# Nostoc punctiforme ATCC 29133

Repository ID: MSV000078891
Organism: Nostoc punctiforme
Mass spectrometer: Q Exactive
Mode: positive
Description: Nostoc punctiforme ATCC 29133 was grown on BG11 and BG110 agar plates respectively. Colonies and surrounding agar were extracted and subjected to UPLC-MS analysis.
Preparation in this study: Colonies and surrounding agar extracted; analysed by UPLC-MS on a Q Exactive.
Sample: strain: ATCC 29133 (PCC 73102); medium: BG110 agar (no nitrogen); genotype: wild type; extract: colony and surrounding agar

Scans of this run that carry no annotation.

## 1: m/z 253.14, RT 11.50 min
86.0967[16], 95.0859[20], 97.0651[17], 98.9846[15], 105.0700[15], 107.0858[20], 109.0649[20], 109.1013[16], 111.0443[15], 111.0805[16], 113.0597[22], 121.1013[21], 123.0804[40], 133.1012[16], 135.0803[17], 137.0593[14], 137.0958[23], 139.0753[14], 147.1167[15], 149.0959[19], 153.0906[14], 161.0956[14], 175.1114[25], 177.0906[17], 179.1063[21], 189.0908[14], 189.1268[21], 191.1061[20], 193.1215[25], 195.1002[29], 211.1442[23], 213.0729[44], 217.1219[14], 235.1313[22], 251.1240[30], 253.1405[100].

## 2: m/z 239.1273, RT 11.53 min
69.0705[43], 81.0704[34], 89.0600[45], 93.0703[41], 95.0859[54], 97.0652[38], 99.0443[38], 105.0700[56], 107.0857[55], 109.0648[49], 109.1014[48], 111.0442[61], 111.0806[66], 113.0597[51], 119.0855[57], 121.1012[98], 123.0804[100], 125.0959[40], 133.1009[62], 135.0803[52], 137.0959[70], 139.0750[36], 151.1116[37], 159.1164[37], 161.0958[54], 163.1113[60], 170.0960[56], 175.1114[60], 177.1268[44], 179.1061[96], 181.0856[52], 192.1011[84], 193.1199[45], 196.0284[38], 220.0961[90], 222.0657[60].

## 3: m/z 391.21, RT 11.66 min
120.0808[2], 149.0231[100], 150.0264[8], 167.0336[8], 373.1986[4], 389.1928[2], 391.2087[30].

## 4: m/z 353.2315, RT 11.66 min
55.0549[35], 67.0548[67], 69.0705[56], 71.0497[43], 79.0546[62], 81.0703[85], 83.0496[45], 86.0969[34], 91.0544[75], 93.0702[100], 95.0494[34], 95.0858[80], 97.0651[47], 99.0806[34], 101.0600[73], 105.0700[97], 107.0857[62], 109.0650[50], 109.1013[39], 111.0441[59], 117.0699[57], 119.0855[97], 121.1011[49], 123.0804[53], 129.0545[36], 129.0695[32], 131.0854[92], 133.1011[63], 135.0801[37], 143.0853[37], 145.1008[66], 157.1008[35], 159.1163[35], 171.1164[34], 173.1322[48], 230.1402[39].

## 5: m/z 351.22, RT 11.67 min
79.0547[47], 81.0704[73], 86.0969[40], 91.0545[66], 93.0703[87], 95.0495[40], 95.0859[72], 97.0651[55], 99.0808[50], 101.0601[48], 105.0700[100], 107.0856[69], 109.0650[58], 111.0443[41], 117.0699[59], 119.0855[88], 120.0809[99], 121.1012[54], 123.0804[55], 131.0855[85], 133.1010[70], 135.0803[48], 137.0595[39], 139.0750[40], 143.0855[41], 145.1010[64], 147.0802[48], 147.1166[40], 149.0959[44], 151.1113[47], 159.1165[41], 161.0959[39], 173.1324[42], 185.1321[43], 209.1300[49], 351.2148[63].

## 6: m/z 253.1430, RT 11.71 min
57.0706[33], 69.0704[35], 81.0703[36], 86.0968[50], 89.0601[70], 93.0703[40], 95.0859[54], 97.0652[47], 98.9844[31], 105.0702[76], 107.0857[73], 109.0650[37], 109.1013[41], 111.0442[64], 113.0598[78], 119.0854[47], 121.1011[53], 123.0805[94], 133.1010[60], 135.0802[42], 137.0595[50], 137.0959[43], 147.1165[46], 149.0959[51], 153.0905[39], 175.1115[50], 177.0903[33], 189.1267[31], 193.1219[39], 195.1008[69], 211.1441[40], 213.0730[70], 224.0105[100], 226.0073[44], 235.1310[48], 253.1408[62].

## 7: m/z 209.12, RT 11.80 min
84.9601[13], 87.0445[8], 102.9705[3], 121.1010[3], 125.9861[3], 143.9965[5], 150.0658[17], 165.1130[3], 168.0764[100], 169.0802[3].

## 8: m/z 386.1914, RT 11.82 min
67.0548[3], 69.0704[4], 72.0815[2], 79.0549[3], 81.0704[4], 83.0496[2], 86.0969[12], 87.0448[2], 89.0602[3], 91.0545[3], 93.0703[4], 95.0859[3], 97.0650[3], 105.0701[5], 107.0856[3], 109.0649[3], 117.0700[2], 119.0855[3], 120.0808[2], 121.1011[3], 123.0803[4], 131.0854[2], 133.1011[3], 137.0594[2], 139.0750[2], 141.1019[11], 149.0959[2], 157.0969[100], 158.1005[7], 169.0977[2], 183.1129[3], 187.1074[9], 225.1592[71], 226.1626[12].

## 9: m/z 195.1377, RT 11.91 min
58.0658[15], 59.0498[26], 69.0705[27], 72.0813[18], 81.0703[22], 83.0860[20], 84.9601[31], 85.0652[21], 87.0445[56], 88.0398[14], 89.0601[64], 93.0703[25], 95.0859[39], 105.0701[15], 107.0857[39], 109.0649[21], 109.1013[42], 111.0805[30], 113.0598[100], 113.9637[37], 119.0854[19], 121.1012[50], 131.9741[50], 133.1009[17], 135.0439[59], 135.0804[26], 135.1166[27], 137.0959[66], 143.9966[17], 149.0958[58], 149.1320[22], 151.1113[29], 153.1270[27], 177.0541[16], 177.0903[38], 179.1060[23].

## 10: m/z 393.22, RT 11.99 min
86.0968[3], 91.0546[2], 120.0807[3], 135.0261[11], 149.0230[100], 150.0263[15], 167.0333[6], 181.1010[3], 191.0815[6], 193.1012[3], 237.0725[3], 259.1434[7], 373.1996[2], 375.2142[5], 391.2082[24], 393.2247[65].

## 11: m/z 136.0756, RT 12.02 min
57.0342[1], 59.0498[20], 60.0532[1], 67.0548[3], 71.0498[1], 73.0654[1], 79.0547[1], 80.0497[1], 81.0339[1], 81.0703[5], 88.0221[1], 90.0177[1], 91.0546[14], 93.0702[11], 94.0658[1], 94.0737[1], 95.0495[5], 95.0858[4], 105.0449[1], 107.0858[3], 108.0441[1], 108.0810[6], 109.0651[2], 109.0761[1], 109.1014[2], 110.0601[1], 116.0709[1], 118.0651[2], 119.0492[1], 119.0853[1], 120.0445[1], 126.0550[3], 134.0601[1], 134.0710[1], 134.0810[3], 136.0755[100].

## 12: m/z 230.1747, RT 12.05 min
57.0706[5], 67.0549[9], 69.0705[14], 71.0498[5], 81.0703[14], 83.0860[22], 93.0702[12], 95.0859[9], 97.0651[11], 100.0760[6], 107.0857[14], 109.1013[9], 111.0443[5], 111.0806[10], 113.0598[4], 114.0551[10], 114.0914[5], 121.1012[10], 123.1170[9], 125.0961[4], 129.0546[9], 135.1166[5], 147.0648[6], 148.0867[5], 149.1322[54], 150.1355[7], 159.1166[8], 166.1588[59], 167.1428[25], 167.1618[7], 177.1272[5], 184.1691[15], 194.1532[5], 212.1640[100], 213.1477[5], 213.1672[15].

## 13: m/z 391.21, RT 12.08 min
149.0230[100], 150.0263[9], 167.0335[7], 191.0812[3], 259.1434[5], 373.1984[3], 389.1926[2], 391.2082[43].

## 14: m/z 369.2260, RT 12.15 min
67.0547[44], 69.0705[43], 71.0497[45], 71.0861[50], 79.0548[48], 81.0704[70], 86.0969[39], 91.0543[54], 93.0703[72], 95.0495[43], 95.0859[76], 97.0651[55], 99.0808[52], 101.0601[74], 105.0701[100], 107.0857[53], 109.0648[64], 111.0442[86], 111.0804[40], 113.0599[39], 117.0700[43], 119.0857[64], 121.0646[43], 121.1012[47], 123.0804[87], 124.0870[73], 129.0547[84], 131.0854[54], 133.1010[50], 135.0804[39], 145.1008[45], 147.0650[51], 149.0959[41], 151.1115[42], 157.1006[51], 165.0908[39].

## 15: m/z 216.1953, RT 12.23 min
55.0550[26], 57.0706[23], 67.0548[14], 69.0705[52], 71.0497[10], 71.0862[15], 81.0703[52], 83.0495[11], 83.0859[100], 85.0652[13], 93.0702[23], 95.0858[45], 97.0651[34], 97.1015[73], 100.0759[15], 105.0698[10], 107.0857[54], 109.1013[31], 111.0806[39], 111.1170[9], 114.0915[11], 121.1012[63], 123.0803[9], 123.1168[18], 125.0960[23], 135.1165[17], 137.0957[12], 139.1114[19], 151.1117[11], 163.1477[98], 164.1508[13], 169.1217[14], 179.1062[16], 181.1225[19], 181.1582[32], 198.1850[13].

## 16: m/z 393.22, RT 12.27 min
105.0337[13], 106.0371[2], 121.0648[20], 122.0682[4], 149.0230[100], 150.0263[15], 151.0207[45], 152.0241[9], 153.0164[5], 155.0100[2], 167.0334[7], 259.1435[2], 373.1996[2], 375.2142[7], 391.2082[24], 393.2249[48].

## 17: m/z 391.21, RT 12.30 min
105.0337[14], 121.0648[23], 149.0231[100], 150.0264[9], 151.0208[54], 152.0242[5], 167.0335[7], 373.1974[4], 389.1923[3], 391.2084[38].

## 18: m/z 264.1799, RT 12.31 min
55.0186[16], 57.0342[3], 59.0498[48], 73.0289[5], 113.0598[100], 114.0631[7], 117.0910[7], 131.0701[5].

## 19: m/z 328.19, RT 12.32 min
72.0814[3], 86.0968[4], 95.0859[2], 97.0651[4], 98.9844[100], 105.0700[2], 107.0857[2], 109.0649[3], 109.1012[2], 111.0803[2], 113.0599[3], 115.0755[2], 116.9948[3], 121.1012[2], 123.0804[6], 137.0955[2], 141.1020[4], 157.0968[39], 158.1002[3], 169.0851[2], 169.0975[2], 174.9918[3], 183.1127[2], 187.1075[3], 211.1436[6], 225.1591[27], 226.1622[4].

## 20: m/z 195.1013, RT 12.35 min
58.0658[5], 59.0499[6], 69.0704[7], 81.0703[6], 87.0445[6], 88.0398[4], 89.0601[18], 93.0702[14], 95.0859[10], 97.0651[5], 105.0700[5], 107.0856[10], 109.0648[5], 109.1013[10], 113.9637[9], 119.0856[7], 121.1012[32], 123.0804[5], 123.1169[4], 127.0501[13], 131.0853[5], 131.9741[13], 133.1010[7], 135.0439[16], 135.0803[5], 135.1165[9], 137.0959[15], 139.0751[5], 149.0958[100], 150.0995[12], 151.1115[7], 159.1165[4], 161.0955[3], 177.0899[4], 177.1267[3], 179.1060[6].

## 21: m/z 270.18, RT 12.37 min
123.0804[3], 141.1019[5], 157.0967[84], 197.1143[75], 198.1181[8], 225.1589[100], 226.1627[16].

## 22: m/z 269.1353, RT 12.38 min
69.0703[2], 109.1010[1], 123.0801[1], 141.1021[4], 157.0968[35], 187.1071[1], 197.1143[19], 198.1180[2], 225.1591[19], 226.1621[1], 269.1351[100].

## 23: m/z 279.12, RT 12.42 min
107.9669[3], 123.0802[2], 149.0231[100], 150.0264[8], 155.0699[31], 165.1271[3], 173.0809[3], 193.1219[55], 211.1324[3], 219.0990[4], 221.1144[25], 222.1171[3], 237.1091[3], 239.1270[6], 277.1400[5], 279.1196[41].

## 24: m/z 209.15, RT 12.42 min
84.9601[11], 87.0444[8], 95.0494[4], 107.0856[3], 109.0649[4], 121.1010[2], 125.9860[3], 135.0803[4], 143.9964[4], 147.1165[2], 150.0658[16], 151.1111[2], 165.1270[43], 166.1304[6], 168.0763[100], 169.0804[4], 191.1417[2], 209.1530[9].

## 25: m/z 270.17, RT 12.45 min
69.0704[4], 86.0969[2], 95.0860[2], 105.0699[4], 107.0858[3], 109.1013[4], 111.0806[3], 113.0348[4], 113.0598[35], 114.0634[3], 115.0753[2], 119.0859[4], 121.1011[4], 123.0804[18], 125.0597[6], 137.0961[2], 141.1015[4], 149.1327[3], 155.0809[5], 157.0969[57], 158.1004[4], 161.1324[2], 163.1480[2], 181.0966[4], 187.1070[5], 189.1273[6], 197.1145[11], 207.1373[3], 217.1215[6], 225.1592[100], 226.1624[14], 235.1321[39], 236.1363[4], 253.1423[19], 254.1459[2].

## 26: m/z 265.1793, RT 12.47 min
55.0186[16], 57.0342[19], 59.0499[57], 73.0290[37], 81.0704[9], 93.0702[9], 95.0857[14], 107.0858[22], 109.1016[9], 111.0441[13], 113.0598[100], 115.0755[87], 119.0857[12], 121.0645[9], 121.1012[18], 123.0804[14], 131.0701[19], 133.1009[10], 135.0800[12], 135.1167[13], 145.1010[23], 149.0957[20], 159.1166[15], 161.0952[9], 163.1115[39], 191.1062[16], 193.1214[11], 201.1635[11], 203.1040[10], 209.0776[9], 209.1165[14], 219.1738[36], 229.1578[9], 247.1688[17], 249.1093[15], 265.1786[30].

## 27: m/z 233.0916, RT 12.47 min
57.0706[3], 59.0499[6], 69.0705[4], 95.0859[5], 101.0600[3], 105.0700[6], 107.0607[2], 107.0858[2], 107.9670[9], 109.1013[2], 111.0444[3], 113.0599[17], 119.0859[2], 121.1013[3], 122.0966[4], 123.0803[2], 129.0546[4], 133.1008[2], 147.0651[4], 149.0703[2], 153.1019[4], 159.0913[6], 161.1070[13], 187.0863[39], 188.0895[5], 189.1019[100], 190.1059[13], 205.0967[64], 206.1004[8], 231.0979[3], 231.1238[11], 233.0919[44].

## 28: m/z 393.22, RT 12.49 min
120.0809[3], 149.0230[100], 150.0263[16], 155.0102[2], 167.0336[8], 205.1010[3], 373.1973[3], 375.1771[4], 375.2166[8], 391.2094[17].

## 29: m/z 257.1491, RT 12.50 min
69.0705[5], 72.0814[2], 86.0969[3], 109.0649[2], 111.0442[35], 111.0805[13], 112.0474[2], 113.0599[2], 121.1012[5], 123.0804[4], 127.0865[10], 143.0812[100], 144.0851[6], 155.0812[3], 173.0918[5], 193.1219[7], 211.1438[44], 212.1472[7], 221.1163[3], 239.1272[2].

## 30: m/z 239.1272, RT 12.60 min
57.0706[16], 59.0497[4], 69.0340[4], 69.0704[4], 81.0702[6], 83.0496[55], 83.0862[6], 85.0651[4], 86.0967[5], 95.0858[5], 107.0857[10], 109.0650[20], 109.1010[5], 111.0442[100], 111.0806[36], 112.0477[6], 121.1015[8], 123.0805[12], 123.1166[4], 127.0752[44], 128.0786[4], 133.1010[6], 135.1164[6], 137.0591[4], 139.0752[20], 147.1164[17], 149.1320[5], 151.1113[5], 155.0697[5], 157.0856[6], 165.0538[5], 175.1115[13], 193.1213[10], 211.1310[10], 221.1163[5], 239.1271[5].
